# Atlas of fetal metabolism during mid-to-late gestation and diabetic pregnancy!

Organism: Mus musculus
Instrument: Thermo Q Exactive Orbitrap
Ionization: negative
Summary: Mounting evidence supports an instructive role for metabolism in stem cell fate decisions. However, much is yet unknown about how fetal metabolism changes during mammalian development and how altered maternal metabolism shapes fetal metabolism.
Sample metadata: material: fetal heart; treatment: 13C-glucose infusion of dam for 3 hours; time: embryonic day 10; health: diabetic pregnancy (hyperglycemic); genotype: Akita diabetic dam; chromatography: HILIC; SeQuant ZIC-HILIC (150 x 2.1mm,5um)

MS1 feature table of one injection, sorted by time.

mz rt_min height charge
182.9551 6.32 7.9e4 -
182.9557 6.32 6.9e4 -
218.0655 6.32 3.9e4 -
206.0079 6.32 2.2e4 -
253.0915 6.32 2.1e4 -
376.1265 6.32 1.9e4 -
315.0915 6.37 1.1e5 -
370.0972 6.37 5.7e4 -
400.1072 6.37 4.7e4 -
279.0515 6.37 3.6e4 -
232.0632 6.37 2.7e4 -
380.0986 6.37 2.4e4 -
482.1255 6.37 1.7e4 -
205.0700 6.42 1.2e5 -
323.0773 6.42 9.4e4 -
271.0657 6.42 3.4e4 -
244.1649 6.42 1.8e4 -
260.9789 6.48 3.2e5 -
362.1010 6.48 3.1e5 1
258.9810 6.48 3.0e5 -
197.8063 6.48 2.4e5 -
138.0382 6.48 2.1e5 -
195.8093 6.48 1.9e5 -
199.8034 6.48 1.2e5 -
256.0580 6.48 1.1e5 -
140.9175 6.48 6.0e4 -
142.9155 6.48 5.9e4 -
175.0596 6.48 5.4e4 -
256.0290 6.48 4.4e4 -
249.0965 6.48 4.0e4 -
258.0551 6.48 3.8e4 -
194.0441 6.48 2.4e4 -
236.0761 6.53 4.2e5 1
80.9152 6.53 4.1e5 -
78.9172 6.53 3.8e5 -
103.0020 6.53 3.6e5 -
190.0129 6.53 3.4e5 -
159.0394 6.53 3.0e5 -
224.0549 6.53 2.6e5 -
146.0805 6.53 2.4e5 -
217.1066 6.53 2.2e5 -
245.1129 6.53 2.2e5 -
111.0182 6.53 1.8e5 -
262.9946 6.53 1.5e5 -
98.9719 6.53 1.2e5 -
155.9920 6.53 1.1e5 -
231.0859 6.53 9.2e4 -
230.0704 6.53 8.5e4 -
162.0390 6.53 8.1e4 -
254.0320 6.53 7.5e4 -
359.0734 6.53 5.9e4 -
243.0262 6.53 5.8e4 -
240.0226 6.53 5.7e4 -
213.0755 6.53 5.7e4 -
232.0680 6.53 5.5e4 -
322.1125 6.53 5.3e4 -
160.0234 6.53 5.2e4 -
194.0937 6.53 4.9e4 -
229.0703 6.53 4.7e4 -
417.1774 6.53 4.4e4 -
275.0967 6.53 4.2e4 -
243.0860 6.53 4.1e4 -
130.9555 6.53 4.1e4 -
171.0395 6.53 4.1e4 -
169.8324 6.53 3.8e4 -
230.1019 6.53 3.6e4 -
136.8612 6.53 3.5e4 -
130.0129 6.53 3.4e4 -
383.1125 6.53 3.3e4 -
175.0232 6.53 3.2e4 -
142.0128 6.53 3.1e4 -
257.1019 6.53 3.0e4 -
252.0530 6.53 2.8e4 -
233.0653 6.53 2.7e4 -
74.9603 6.53 2.4e4 -
650.1355 6.59 3.3e5 1
138.8736 6.59 3.3e5 -
136.8757 6.59 3.3e5 -
318.0943 6.59 3.0e5 1
139.9828 6.59 2.8e5 -
210.9300 6.59 2.5e5 -
154.0604 6.59 2.3e5 -
304.0143 6.59 2.2e5 -
330.9171 6.59 1.8e5 1
239.0023 6.59 1.7e5 -
306.0114 6.59 1.6e5 -
156.0416 6.59 1.5e5 -
209.0685 6.59 1.5e5 -
312.9069 6.59 1.4e5 -
181.0272 6.59 1.3e5 -
285.0440 6.59 1.3e5 -
283.0283 6.59 1.2e5 -
152.8819 6.59 1.2e5 -
140.8707 6.59 1.2e5 -
686.1119 6.59 1.2e5 -
150.8848 6.59 1.1e5 -
188.0912 6.59 1.0e5 -
209.0571 6.59 1.0e5 -
289.0680 6.59 9.7e4 -
146.0229 6.59 9.6e4 -
292.0033 6.59 8.9e4 -
161.0551 6.59 8.9e4 -
290.0054 6.59 8.5e4 -
207.0495 6.59 8.1e4 -
320.0754 6.59 8.1e4 -
170.8316 6.59 7.7e4 -
144.0284 6.59 7.6e4 -
254.9794 6.59 7.2e4 -
358.0893 6.59 6.9e4 -
688.1094 6.59 6.8e4 -
363.9694 6.59 6.7e4 -
361.9728 6.59 6.6e4 -
291.0646 6.59 6.6e4 -
346.8892 6.59 6.6e4 -
181.0237 6.59 6.3e4 -
211.0650 6.59 5.9e4 -
194.0304 6.59 5.5e4 -
232.0927 6.59 5.3e4 -
168.8345 6.59 5.1e4 -
329.9209 6.59 5.1e4 -
165.8356 6.59 5.0e4 -
185.0203 6.59 5.0e4 -
191.0332 6.59 4.7e4 -
242.1021 6.59 4.7e4 -
170.0998 6.59 4.6e4 -
259.0584 6.59 4.5e4 -
172.8285 6.59 4.4e4 -
281.0865 6.59 3.7e4 -
207.0663 6.59 3.4e4 -
214.0706 6.59 3.4e4 -
418.1102 6.59 3.4e4 -
154.8790 6.59 3.4e4 -
167.8351 6.59 3.2e4 -
211.0596 6.59 3.1e4 -
244.1175 6.59 3.1e4 -
204.0500 6.59 3.1e4 -
126.0291 6.59 3.0e4 -
190.0704 6.59 2.7e4 -
226.0707 6.59 2.5e4 -
202.0707 6.59 2.3e4 -
191.0545 6.64 2.7e5 -
96.9785 6.64 2.6e5 -
196.0634 6.64 2.5e5 1
406.1268 6.64 2.2e5 1
130.8875 6.64 2.1e5 -
132.9445 6.64 2.1e5 -
128.8904 6.64 2.1e5 -
96.9586 6.64 1.9e5 -
232.9972 6.64 1.7e5 -
96.9205 6.64 1.6e5 -
205.0737 6.64 1.5e5 -
144.8679 6.64 1.4e5 -
146.8649 6.64 1.3e5 -
198.9526 6.64 8.5e4 -
132.8846 6.64 8.3e4 -
108.9002 6.64 7.8e4 -
135.0457 6.64 7.0e4 -
110.8972 6.64 6.3e4 -
207.0282 6.64 6.3e4 -
148.8620 6.64 5.2e4 -
152.9940 6.64 4.8e4 -
207.0706 6.64 4.7e4 -
332.1234 6.64 4.6e4 -
211.0820 6.64 4.3e4 -
134.9865 6.64 4.0e4 -
178.0528 6.64 3.5e4 -
257.0402 6.64 3.4e4 -
234.9296 6.64 3.4e4 -
174.0756 6.64 3.3e4 -
202.9960 6.64 2.8e4 -
271.1176 6.64 2.6e4 -
225.0640 6.69 4.1e5 -
181.0701 6.69 3.7e5 1
205.0361 6.69 3.6e5 -
220.0567 6.69 2.8e5 -
210.9997 6.69 2.6e5 -
222.0637 6.69 1.3e5 -
252.9401 6.69 1.3e5 -
187.0902 6.69 1.0e5 -
443.0255 6.69 9.2e4 -
137.0323 6.69 7.6e4 -
214.0473 6.69 7.5e4 -
135.0335 6.69 6.3e4 -
254.9374 6.69 5.3e4 -
135.0324 6.69 4.2e4 -
224.0608 6.69 3.6e4 -
251.0618 6.69 3.6e4 -
184.0802 6.69 2.5e4 -
135.0350 6.69 2.3e4 -
162.0178 6.69 2.3e4 -
201.0752 6.75 4.3e5 -
178.0704 6.75 3.3e5 -
96.9573 6.75 3.1e5 -
202.0373 6.75 1.9e5 -
166.0602 6.75 1.2e5 -
282.1180 6.75 1.0e5 -
122.0706 6.75 9.0e4 -
330.0590 6.75 7.7e4 -
135.0103 6.75 7.4e4 -
204.0343 6.75 6.8e4 -
